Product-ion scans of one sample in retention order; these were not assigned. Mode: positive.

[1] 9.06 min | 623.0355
125.9931,4% | 267.9385,6% | 329.9593,5% | 331.9528,10% | 351.9668,6% | 352.9545,5% | 353.9534,7% | 354.9543,4% | 393.9695,20% | 395.9631,4% | 413.9732,11% | 415.9751,17% | 416.9593,5% | 433.9801,4% | 455.9871,21% | 475.9940,23% | 477.9902,44% | 540.0054,97% | 541.0079,14% | 558.0208,26% | 559.0215,4% | 623.0326,100%

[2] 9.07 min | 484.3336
89.0609,4% | 95.0857,12% | 109.0951,4% | 111.1106,5% | 128.9537,4% | 133.0825,11% | 166.0905,4% | 177.1207,4% | 243.1120,4% | 249.2684,6% | 289.1602,4% | 311.2938,100% | 312.2997,31% | 313.2969,5% | 481.2531,4%

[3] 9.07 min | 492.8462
133.0896,7% | 311.2961,100% | 312.3026,19% | 313.2959,8% | 351.2471,7%

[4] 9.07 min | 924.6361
312.2944,2% | 922.0163,5% | 923.0330,2% | 924.6326,100%

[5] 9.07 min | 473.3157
89.0607,4% | 95.0833,4% | 121.1006,4% | 133.0879,8% | 213.1210,4% | 221.1435,7% | 242.8537,6% | 311.2942,100% | 312.3008,10% | 313.3066,7% | 473.3148,33%

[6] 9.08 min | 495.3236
87.0434,1% | 188.9460,1% | 310.8359,1% | 311.2956,13% | 312.2995,2% | 485.3048,1% | 495.3217,100%

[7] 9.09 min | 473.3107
81.0767,3% | 133.0838,3% | 177.1112,7% | 311.2977,32% | 312.2943,7% | 473.3077,100%

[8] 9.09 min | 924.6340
311.2918,1% | 922.0139,1% | 924.6303,100%

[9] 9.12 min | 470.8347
111.0483,20% | 311.2947,100% | 468.3432,16%

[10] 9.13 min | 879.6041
879.6009,100%

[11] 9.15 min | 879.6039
311.2930,1% | 879.6022,100%

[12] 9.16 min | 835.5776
311.2980,1% | 835.5748,100%

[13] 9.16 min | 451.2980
311.3033,44% | 351.8219,18% | 449.2961,20% | 451.2950,100%

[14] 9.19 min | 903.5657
311.2953,13% | 314.3026,7% | 640.7590,5% | 679.5504,5% | 791.5454,14% | 835.5717,100% | 836.5147,6% | 836.5772,43% | 837.5880,15%

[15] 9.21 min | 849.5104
298.9098,4% | 772.2795,3% | 791.5479,100% | 792.5570,34% | 793.5641,18% | 794.5629,6% | 849.5109,13%

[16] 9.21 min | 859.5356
140.0748,3% | 222.9065,3% | 311.2964,16% | 312.2962,3% | 355.3188,3% | 380.2279,3% | 547.2729,5% | 548.2692,3% | 791.5450,100% | 792.5532,42% | 793.4981,3% | 793.5482,14% | 794.5766,4%

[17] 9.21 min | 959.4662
650.2150,3% | 791.4814,2% | 791.5472,100% | 792.5555,39% | 793.5550,15% | 835.5876,2%

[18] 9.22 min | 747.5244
747.5208,100%

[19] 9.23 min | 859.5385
311.2886,20% | 312.3040,7% | 372.2575,5% | 547.2825,5% | 698.6657,6% | 747.5258,5% | 791.5466,100% | 792.5573,33% | 793.5630,7% | 813.5536,7%

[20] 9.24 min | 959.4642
556.2383,5% | 747.5175,6% | 791.5476,100% | 792.5494,34% | 793.5455,10%

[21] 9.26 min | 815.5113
311.2943,18% | 312.3050,4% | 503.2558,8% | 747.5233,100% | 748.5318,53% | 749.5307,14%

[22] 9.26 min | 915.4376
195.0199,4% | 747.5199,100% | 748.5256,49% | 749.5295,15% | 791.5251,3%

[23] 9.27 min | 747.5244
747.5229,100%

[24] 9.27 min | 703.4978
703.4959,100% | 703.9927,1%

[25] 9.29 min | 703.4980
703.4954,100% | 703.9917,1%

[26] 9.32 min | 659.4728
659.4695,100% | 659.9499,1%

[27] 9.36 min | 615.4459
615.4442,100% | 615.9081,1%

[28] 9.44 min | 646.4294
137.0543,5% | 176.0846,5% | 191.1380,4% | 207.0659,5% | 207.1471,4% | 208.1394,5% | 210.1318,6% | 216.1399,5% | 234.1496,18% | 235.0919,5% | 262.1377,17% | 280.1509,17% | 281.1469,7% | 302.1267,6% | 360.1755,6% | 414.2614,4% | 474.2900,7% | 534.3028,7% | 586.3600,4% | 586.4032,24% | 587.4260,12% | 646.4298,100%

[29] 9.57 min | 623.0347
125.9903,4% | 269.9388,4% | 289.9464,5% | 291.9365,5% | 331.9512,11% | 351.9577,8% | 353.9533,4% | 393.9709,16% | 395.9709,4% | 411.9768,5% | 413.9799,13% | 415.9727,11% | 455.9898,20% | 457.9834,5% | 475.9953,19% | 477.9887,32% | 540.0068,100% | 541.0094,11% | 558.0172,27% | 623.0305,90%

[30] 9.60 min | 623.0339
269.9353,5% | 287.9529,4% | 289.9436,5% | 331.9525,8% | 351.9604,6% | 353.9580,4% | 373.9687,4% | 393.9703,23% | 395.9651,4% | 413.9771,13% | 415.9735,14% | 416.9576,4% | 455.9896,14% | 457.9828,8% | 475.9948,21% | 477.9912,36% | 540.0070,92% | 541.0067,9% | 558.0189,31% | 623.0314,100%

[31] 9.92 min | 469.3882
164.1173,6% | 271.2493,5% | 469.3856,100%

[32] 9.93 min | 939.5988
694.3687,4% | 939.5972,100%

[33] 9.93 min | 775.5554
233.1752,4% | 445.2731,3% | 775.5536,100%

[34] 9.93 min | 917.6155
259.1680,10% | 415.1727,100% | 416.1757,22% | 417.1836,7% | 471.2407,84% | 472.2415,28% | 527.3019,77% | 528.3061,24% | 563.2329,32% | 581.2363,53% | 582.2356,10% | 583.3702,19% | 584.3599,8% | 619.2934,22% | 620.3087,12% | 637.3038,48% | 638.3070,25% | 675.3630,17% | 693.3616,20% | 694.3636,17% | 731.4178,14% | 749.4265,15%

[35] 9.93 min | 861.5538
147.0744,6% | 149.0584,4% | 365.2080,8% | 415.1758,100% | 416.1759,24% | 471.2365,78% | 472.2432,21% | 527.2944,66% | 528.3011,21% | 563.2241,18% | 564.2324,7% | 581.2318,33% | 582.2348,5% | 583.2463,5% | 619.2950,19% | 620.2938,6% | 637.2967,11% | 675.3641,7% | 731.4130,5% | 732.4340,7% | 820.9706,4%

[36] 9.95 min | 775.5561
121.0696,3% | 195.0007,2% | 339.1118,2% | 341.3372,2% | 457.1307,3% | 737.5040,3% | 772.5051,4% | 773.4826,3% | 775.5524,100%

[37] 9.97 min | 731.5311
83.0849,2% | 158.0204,2% | 273.0699,2% | 320.8888,2% | 323.1408,2% | 592.5339,3% | 731.5314,100%

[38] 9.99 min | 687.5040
153.0936,2% | 193.0432,2% | 211.0672,2% | 283.2620,2% | 430.7546,2% | 551.2206,2% | 628.5215,2% | 687.5002,100%

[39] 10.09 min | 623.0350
269.9369,4% | 289.9433,5% | 290.9283,4% | 291.9420,4% | 311.9493,4% | 331.9570,10% | 351.9608,5% | 352.9443,4% | 353.9568,5% | 393.9740,18% | 413.9781,12% | 415.9730,19% | 455.9888,18% | 457.9856,6% | 475.9937,21% | 477.9903,36% | 478.9945,4% | 540.0064,95% | 541.0123,13% | 558.0190,33% | 559.0195,4% | 623.0336,100%

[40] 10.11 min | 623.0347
287.9490,3% | 289.9443,5% | 291.9415,4% | 331.9547,12% | 333.9493,3% | 351.9624,8% | 353.9555,3% | 373.9664,3% | 393.9714,17% | 395.9658,4% | 413.9795,12% | 415.9735,13% | 455.9885,21% | 457.9857,7% | 475.9960,18% | 477.9911,34% | 478.9792,5% | 540.0079,100% | 541.0105,13% | 558.0184,33% | 559.0222,3% | 623.0333,93%

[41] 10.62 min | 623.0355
289.9440,5% | 311.9483,5% | 329.9573,4% | 331.9533,9% | 351.9608,8% | 353.9543,4% | 391.9753,4% | 393.9693,22% | 413.9767,13% | 415.9726,13% | 455.9873,18% | 457.9835,7% | 475.9948,23% | 477.9889,40% | 478.9940,4% | 540.0047,99% | 541.0082,13% | 558.0157,31% | 623.0320,100%

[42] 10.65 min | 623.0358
269.9369,4% | 274.9317,4% | 289.9448,5% | 311.9473,4% | 331.9534,9% | 351.9625,7% | 353.9561,4% | 373.9633,4% | 393.9693,20% | 395.9680,5% | 413.9766,14% | 415.9720,15% | 455.9871,19% | 457.9840,8% | 475.9954,22% | 477.9895,38% | 478.9935,4% | 540.0056,100% | 541.0107,12% | 558.0174,31% | 623.0325,93%

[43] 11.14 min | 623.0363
247.9312,4% | 269.9374,5% | 289.9433,5% | 331.9546,11% | 333.9478,4% | 351.9642,7% | 353.9582,6% | 371.9657,4% | 373.9626,5% | 393.9711,19% | 413.9768,14% | 415.9707,16% | 416.9582,6% | 455.9871,17% | 457.9799,6% | 475.9937,21% | 476.9933,4% | 477.9905,38% | 540.0070,88% | 541.0051,7% | 558.0167,32% | 623.0318,100%

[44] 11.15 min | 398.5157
98.9598,9% | 115.9639,97% | 116.9449,6% | 116.9717,70% | 117.9598,17% | 126.9560,7% | 131.9760,18% | 133.9743,100% | 135.9755,12% | 149.9856,40% | 151.9897,10% | 154.9644,6% | 159.9731,11% | 177.9807,32% | 245.9384,6% | 271.9354,5% | 313.9418,6% | 347.9893,5% | 351.9597,6% | 373.9619,16% | 375.9590,9% | 393.9732,9%

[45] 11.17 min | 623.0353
274.9342,3% | 287.9471,6% | 289.9404,7% | 290.9271,7% | 309.9519,5% | 329.9620,4% | 331.9523,13% | 351.9585,7% | 353.9553,4% | 393.9694,21% | 413.9741,15% | 415.9728,14% | 455.9845,22% | 457.9817,8% | 475.9920,21% | 477.9905,38% | 478.9882,6% | 540.0059,100% | 541.0070,15% | 558.0175,35% | 559.0190,6% | 623.0318,92%

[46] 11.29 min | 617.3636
219.1747,89% | 220.1709,20% | 246.2043,9% | 249.1473,11% | 297.0478,8% | 307.1277,10% | 336.1177,15% | 337.1222,15% | 355.1262,8% | 442.9624,8% | 615.4378,9% | 615.5764,100%

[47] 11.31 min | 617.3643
219.1757,100% | 220.1771,25% | 259.1645,12% | 291.1251,7% | 333.1103,6% | 336.1257,42% | 337.1216,13% | 338.1179,20% | 351.1288,41% | 353.1273,16% | 354.1249,11% | 355.1263,7% | 483.9606,6% | 591.3173,5% | 615.4492,13% | 615.5801,18%

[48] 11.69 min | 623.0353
176.0646,8% | 267.9423,8% | 268.9817,7% | 269.9946,8% | 289.9375,8% | 291.9348,9% | 331.9482,16% | 351.9511,10% | 393.9701,26% | 411.9781,9% | 413.9820,20% | 414.9987,8% | 415.9752,35% | 455.9828,18% | 457.9847,10% | 475.9935,17% | 477.9847,40% | 540.0041,93% | 541.0040,18% | 558.0156,33% | 559.0400,13% | 623.0285,100%

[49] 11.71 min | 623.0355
182.9641,9% | 250.9164,7% | 269.9963,12% | 288.0065,7% | 309.9869,7% | 323.9896,8% | 331.9568,18% | 351.9483,17% | 352.9399,10% | 391.9638,7% | 393.9734,15% | 413.9712,11% | 415.9695,16% | 455.9922,13% | 475.9822,11% | 477.9843,38% | 478.9844,15% | 540.0069,100% | 540.9962,8% | 558.0162,27% | 560.0057,7% | 623.0402,76%

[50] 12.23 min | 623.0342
140.9689,35% | 186.9615,31% | 193.0741,30% | 290.9218,35% | 307.8875,42% | 351.0947,32% | 415.9673,52% | 455.9824,41% | 477.9747,41% | 539.9993,100% | 558.0171,41% | 623.0266,98%

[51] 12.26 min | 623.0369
151.9850,30% | 372.1358,30% | 415.9755,30% | 416.9782,39% | 455.9888,40% | 477.9824,99% | 540.0048,65% | 558.0345,51% | 623.0400,100%

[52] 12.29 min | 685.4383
206.0351,5% | 330.9584,5% | 685.4360,100%

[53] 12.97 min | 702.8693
90.9746,15% | 158.9622,15% | 226.9504,100% | 227.9601,7% | 231.0584,6% | 294.9358,11% | 362.9295,14% | 432.9927,6% | 563.4684,6%

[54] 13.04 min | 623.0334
216.9159,31% | 226.9538,34% | 284.9127,41% | 349.2838,28% | 351.0060,45% | 351.9553,30% | 415.9741,34% | 475.9957,57% | 477.9842,63% | 540.0072,100% | 558.0255,48% | 623.0342,93%

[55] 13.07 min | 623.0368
158.9665,32% | 182.8897,19% | 216.9255,38% | 226.9532,88% | 227.9461,18% | 252.9673,17% | 283.0228,17% | 349.9550,18% | 352.9536,17% | 393.9825,23% | 455.9792,36% | 477.9833,31% | 540.0035,81% | 558.0176,34% | 582.9983,20% | 603.0172,21% | 623.0345,100%

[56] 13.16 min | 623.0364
210.9979,6% | 216.9178,15% | 226.9519,15% | 242.8457,6% | 268.9468,7% | 284.8153,7% | 309.9597,8% | 329.9472,6% | 331.9435,6% | 393.9747,22% | 395.9669,12% | 413.9753,11% | 423.8625,7% | 455.9943,17% | 476.0000,17% | 477.9895,18% | 495.9879,8% | 496.0240,9% | 540.0065,100% | 541.0250,16% | 558.0154,32% | 623.0361,97%

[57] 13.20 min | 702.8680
90.9763,5% | 158.9642,23% | 226.9511,100% | 227.9562,9% | 294.9406,7% | 315.9153,1% | 326.7711,1% | 362.8489,2% | 362.9264,13% | 425.8885,2% | 430.9083,8%

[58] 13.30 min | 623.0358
125.9886,12% | 158.9660,9% | 216.9215,7% | 226.9498,17% | 267.9420,8% | 269.9305,10% | 280.8906,6% | 289.9436,8% | 309.9523,11% | 331.9542,15% | 351.9558,12% | 353.9521,9% | 393.9672,23% | 413.9708,20% | 415.9736,23% | 455.9856,23% | 475.9997,26% | 477.9926,43% | 540.0062,93% | 541.0092,13% | 558.0127,36% | 623.0341,100%

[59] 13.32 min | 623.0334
204.9768,6% | 287.9482,6% | 289.9415,10% | 290.9315,6% | 329.9553,6% | 331.9529,20% | 351.9641,10% | 391.9784,6% | 393.9711,23% | 395.9624,6% | 413.9742,15% | 415.9731,11% | 455.9901,15% | 456.9844,5% | 457.9879,5% | 475.9920,19% | 477.9922,38% | 478.9936,6% | 540.0062,100% | 541.0124,14% | 558.0165,35% | 623.0315,80%

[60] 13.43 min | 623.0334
204.9761,4% | 269.9372,4% | 287.9453,5% | 289.9431,7% | 311.9477,5% | 331.9510,10% | 333.9504,4% | 351.9601,10% | 353.9568,6% | 373.9694,4% | 393.9720,18% | 413.9753,13% | 415.9700,14% | 455.9886,18% | 457.9827,7% | 475.9922,17% | 477.9905,46% | 478.9888,6% | 540.0069,100% | 541.0062,13% | 558.0179,31% | 623.0323,87%

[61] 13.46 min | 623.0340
125.9913,5% | 274.9326,4% | 289.9439,6% | 291.9398,4% | 329.9561,4% | 331.9537,10% | 351.9631,8% | 353.9545,5% | 393.9722,17% | 413.9781,12% | 414.9718,3% | 415.9733,17% | 455.9892,19% | 457.9858,7% | 475.9931,25% | 477.9882,39% | 478.9849,5% | 540.0063,100% | 541.0099,11% | 558.0159,35% | 559.0219,4% | 623.0325,100%

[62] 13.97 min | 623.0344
289.9433,4% | 291.9373,4% | 331.9540,8% | 351.9606,7% | 373.9632,4% | 393.9709,19% | 395.9671,4% | 413.9770,15% | 415.9744,15% | 455.9877,19% | 457.9831,6% | 475.9936,20% | 477.9904,39% | 478.9892,7% | 540.0056,98% | 541.0085,12% | 558.0178,30% | 559.0194,4% | 623.0330,100%

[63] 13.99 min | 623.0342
287.9465,4% | 289.9427,6% | 331.9557,9% | 351.9597,7% | 353.9543,4% | 373.9657,4% | 393.9711,20% | 413.9770,14% | 415.9723,14% | 455.9882,15% | 457.9825,5% | 475.9928,21% | 477.9897,37% | 478.9915,4% | 540.0063,96% | 541.0092,12% | 558.0153,29% | 559.0169,4% | 623.0320,100%

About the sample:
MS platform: maXis
Time: 0 h
Treatment: Glycocholic acid
Setting: bioreactor
Project: Bile Acid Bioreactor Samples
Accession: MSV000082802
